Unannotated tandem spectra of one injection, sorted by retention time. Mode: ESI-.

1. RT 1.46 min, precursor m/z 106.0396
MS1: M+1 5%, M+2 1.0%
mz,intensity
59.954,11
64.018,220
65.013,255
79.029,12
106.040,999

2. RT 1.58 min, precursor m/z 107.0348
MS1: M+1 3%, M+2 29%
mz,intensity
65.013,999
66.008,96
107.035,648

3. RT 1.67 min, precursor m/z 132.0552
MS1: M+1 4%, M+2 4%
mz,intensity
58.909,172
60.988,164
64.018,194
65.013,297
67.029,804
80.914,185
81.045,232
91.029,782
105.045,209
132.055,999

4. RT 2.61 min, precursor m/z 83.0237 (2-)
mz,intensity
52.335,37
61.118,50
61.121,40
62.589,39
66.134,39
69.953,41
71.619,39
78.395,89
83.024,999
84.797,39
84.802,61
85.096,33
86.829,37
88.500,64
98.750,40

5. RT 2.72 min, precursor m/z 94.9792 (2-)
mz,intensity
76.969,768
94.979,999

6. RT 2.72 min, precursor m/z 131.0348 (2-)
mz,intensity
50.955,97
51.190,95
55.956,109
60.989,104
61.516,130
62.318,118
62.762,117
63.002,106
65.013,447
69.928,148
71.178,95
78.367,122
78.396,198
79.561,97
84.798,171
89.013,759
90.008,150
95.802,109
95.962,132
100.697,108
103.361,97
107.168,116
115.592,113
131.035,999
134.066,133

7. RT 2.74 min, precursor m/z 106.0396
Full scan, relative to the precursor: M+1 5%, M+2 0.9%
mz,intensity
64.018,221
64.970,12
65.013,220
69.923,10
69.927,13
88.888,11
106.040,999

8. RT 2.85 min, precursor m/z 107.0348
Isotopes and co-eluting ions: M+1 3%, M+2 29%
mz,intensity
65.013,999
66.008,102
107.035,663

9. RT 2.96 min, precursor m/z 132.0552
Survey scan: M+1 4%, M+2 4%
mz,intensity
57.058,218
67.029,711
69.926,214
74.024,254
81.044,346
84.116,202
90.017,245
91.029,790
105.044,242
132.055,999

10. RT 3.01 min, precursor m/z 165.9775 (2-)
mz,intensity
57.974,142
60.729,8
78.397,10
79.952,8
79.956,8
84.800,12
102.033,16
134.006,198
134.062,9
165.978,999

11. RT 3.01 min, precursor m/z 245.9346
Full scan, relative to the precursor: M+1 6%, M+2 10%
mz,intensity
57.974,61
134.006,138
165.978,999

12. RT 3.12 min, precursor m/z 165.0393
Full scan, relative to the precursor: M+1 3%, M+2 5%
mz,intensity
74.989,119
91.021,49
93.000,190
149.008,999
165.040,336

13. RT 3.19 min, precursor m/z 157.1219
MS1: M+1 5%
mz,intensity
60.989,16
62.931,18
65.013,54
92.937,20
115.029,28
130.040,46
157.122,999

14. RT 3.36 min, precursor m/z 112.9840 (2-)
mz,intensity
68.994,999
78.397,41

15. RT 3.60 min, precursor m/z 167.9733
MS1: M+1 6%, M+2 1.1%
mz,intensity
57.974,78
59.072,12
59.916,11
59.970,86
88.101,11
102.033,19
107.033,12
134.006,99
134.064,14
136.001,98
167.973,999

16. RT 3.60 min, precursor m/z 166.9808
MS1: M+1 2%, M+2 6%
mz,intensity
50.920,12
57.974,134
58.978,21
69.924,24
69.928,16
103.037,14
103.917,15
134.006,27
135.009,171
148.972,37
166.981,999

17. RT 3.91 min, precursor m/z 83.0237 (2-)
mz,intensity
57.773,53
60.950,47
62.302,70
63.344,53
64.114,66
64.681,53
66.317,46
71.677,47
78.394,119
83.024,999
84.799,62
85.969,53
88.502,68
92.075,52

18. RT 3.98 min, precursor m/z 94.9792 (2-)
mz,intensity
76.969,732
94.979,999

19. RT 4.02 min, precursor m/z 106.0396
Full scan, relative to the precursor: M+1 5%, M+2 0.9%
mz,intensity
60.989,11
63.976,13
64.018,189
65.013,218
69.902,12
69.930,15
87.071,11
87.975,12
93.002,13
106.040,999

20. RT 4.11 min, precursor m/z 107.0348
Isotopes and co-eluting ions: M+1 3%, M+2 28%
mz,intensity
65.013,999
66.008,105
107.035,635

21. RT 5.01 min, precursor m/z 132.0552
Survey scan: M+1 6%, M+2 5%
mz,intensity
60.922,227
66.880,283
67.029,999
69.902,286
69.927,288
86.989,272
91.029,806
132.055,986

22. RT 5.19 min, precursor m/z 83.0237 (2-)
mz,intensity
53.725,54
54.490,41
59.120,42
60.858,68
61.648,72
62.181,54
62.303,63
66.432,53
69.927,57
78.394,99
79.172,53
83.024,999
84.799,50
85.751,47
88.887,42

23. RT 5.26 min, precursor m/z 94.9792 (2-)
mz,intensity
76.969,762
94.979,999

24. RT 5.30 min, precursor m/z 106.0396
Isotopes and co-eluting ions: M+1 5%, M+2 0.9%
mz,intensity
51.220,10
62.303,15
62.761,11
64.018,197
65.013,227
84.800,17
88.431,11
88.500,15
90.522,14
97.663,11
106.040,999

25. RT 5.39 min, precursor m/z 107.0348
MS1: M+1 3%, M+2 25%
mz,intensity
65.013,999
66.008,94
107.035,691

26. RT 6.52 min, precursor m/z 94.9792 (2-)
mz,intensity
76.969,756
94.979,999

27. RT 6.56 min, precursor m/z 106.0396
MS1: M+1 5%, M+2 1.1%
mz,intensity
64.018,235
65.013,229
69.927,28
87.075,18
106.040,999

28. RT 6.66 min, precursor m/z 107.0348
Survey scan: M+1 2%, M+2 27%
mz,intensity
65.013,999
66.008,96
107.035,829

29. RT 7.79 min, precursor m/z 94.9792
mz,intensity
76.969,760
94.979,999

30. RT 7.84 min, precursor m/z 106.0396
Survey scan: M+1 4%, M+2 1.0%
mz,intensity
64.018,216
65.013,234
69.926,42
90.996,40
95.962,32
106.040,999

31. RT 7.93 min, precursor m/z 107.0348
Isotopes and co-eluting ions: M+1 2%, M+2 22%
mz,intensity
60.990,54
65.013,999
66.008,111
69.929,75
107.035,790

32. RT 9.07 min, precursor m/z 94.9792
mz,intensity
76.969,784
94.979,999

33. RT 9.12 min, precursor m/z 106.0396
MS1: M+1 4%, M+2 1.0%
mz,intensity
61.982,59
64.018,160
65.013,253
69.927,83
106.040,999

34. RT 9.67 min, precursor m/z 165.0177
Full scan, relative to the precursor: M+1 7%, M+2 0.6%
mz,intensity
121.028,999
165.018,117

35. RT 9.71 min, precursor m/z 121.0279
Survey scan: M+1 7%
mz,intensity
53.028,281
58.086,300
69.927,338
95.122,252
121.028,999

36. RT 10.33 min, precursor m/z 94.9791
mz,intensity
76.969,792
94.979,999

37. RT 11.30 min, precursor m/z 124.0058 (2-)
mz,intensity
62.303,52
69.927,40
79.956,999
124.006,609

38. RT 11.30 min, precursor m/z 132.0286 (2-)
mz,intensity
53.150,87
57.124,80
61.382,90
62.181,105
62.301,150
63.831,88
64.969,107
65.841,95
69.926,104
71.013,199
78.362,83
78.393,148
84.030,100
84.796,80
84.801,123
88.039,999
88.429,106
88.496,102
88.502,104
90.521,90
95.963,85
97.006,84
100.694,91
106.499,86
115.003,221
115.588,82
132.029,322
134.060,82

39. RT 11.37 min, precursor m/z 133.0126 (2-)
mz,intensity
50.621,117
54.094,135
57.830,119
62.301,226
62.760,164
64.113,153
64.969,143
69.902,147
69.928,145
71.013,613
71.645,116
78.665,127
79.953,134
83.819,121
84.800,177
85.097,107
86.288,159
88.500,204
91.484,124
91.599,104
115.002,999
130.309,115
133.013,298

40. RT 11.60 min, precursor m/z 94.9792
mz,intensity
76.969,737
94.979,999

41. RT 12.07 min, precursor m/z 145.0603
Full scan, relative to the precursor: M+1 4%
mz,intensity
61.915,584
69.928,502
80.051,420
101.070,718
109.040,855
127.050,999
128.035,474
145.060,642

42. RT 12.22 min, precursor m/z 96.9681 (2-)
mz,intensity
78.958,999
79.956,108

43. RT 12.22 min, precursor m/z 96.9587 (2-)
mz,intensity
78.958,999
79.956,98
96.959,667

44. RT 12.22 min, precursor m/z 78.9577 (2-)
mz,intensity
56.828,9
56.890,8
60.798,10
61.250,12
61.514,11
62.182,12
62.301,12
62.863,14
78.958,999
81.506,9
84.800,16
88.498,20
91.717,12

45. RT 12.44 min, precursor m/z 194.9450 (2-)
mz,intensity
60.990,47
62.183,43
63.415,42
66.136,42
69.901,40
69.927,64
78.397,48
78.958,700
84.800,69
96.968,999
114.935,89
115.593,49
134.061,52
158.924,56
176.935,91
177.903,77

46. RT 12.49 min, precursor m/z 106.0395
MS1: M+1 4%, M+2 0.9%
mz,intensity
64.018,300
69.927,485
95.925,223
106.040,999

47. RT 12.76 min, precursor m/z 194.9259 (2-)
mz,intensity
96.959,999

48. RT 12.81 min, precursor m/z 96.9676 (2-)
mz,intensity
78.958,350
79.956,999

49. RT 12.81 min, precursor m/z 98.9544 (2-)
mz,intensity
50.115,13
52.859,18
54.380,14
62.182,20
62.302,25
63.903,18
65.112,18
66.806,14
69.992,15
78.393,34
81.952,159
81.960,26
84.798,20
88.500,23
98.955,999
107.805,14

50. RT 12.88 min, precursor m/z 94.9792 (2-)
mz,intensity
76.969,759
78.396,31
94.979,999

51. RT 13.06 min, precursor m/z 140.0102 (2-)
mz,intensity
61.515,56
62.302,51
62.726,58
64.538,53
69.928,49
78.395,87
78.958,999
79.560,48
82.158,50
84.801,57
88.503,43
88.890,42
100.693,66
115.595,53
128.735,45
157.338,61

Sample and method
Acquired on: Thermo Q Exactive Orbitrap
Study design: Mouse pups with oxygen-induced retinopathy were given L-serine or vehicle by intraperitoneal injection from postnatal day 12 to 16. Retinas were collected at postnatal day 17 for metabolomics to test how serine supplementation changes retinal metabolism.
Run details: run type: blank
Dataset: Exogenous L-serine supply protects against retinopathy of prematurity in a murine model
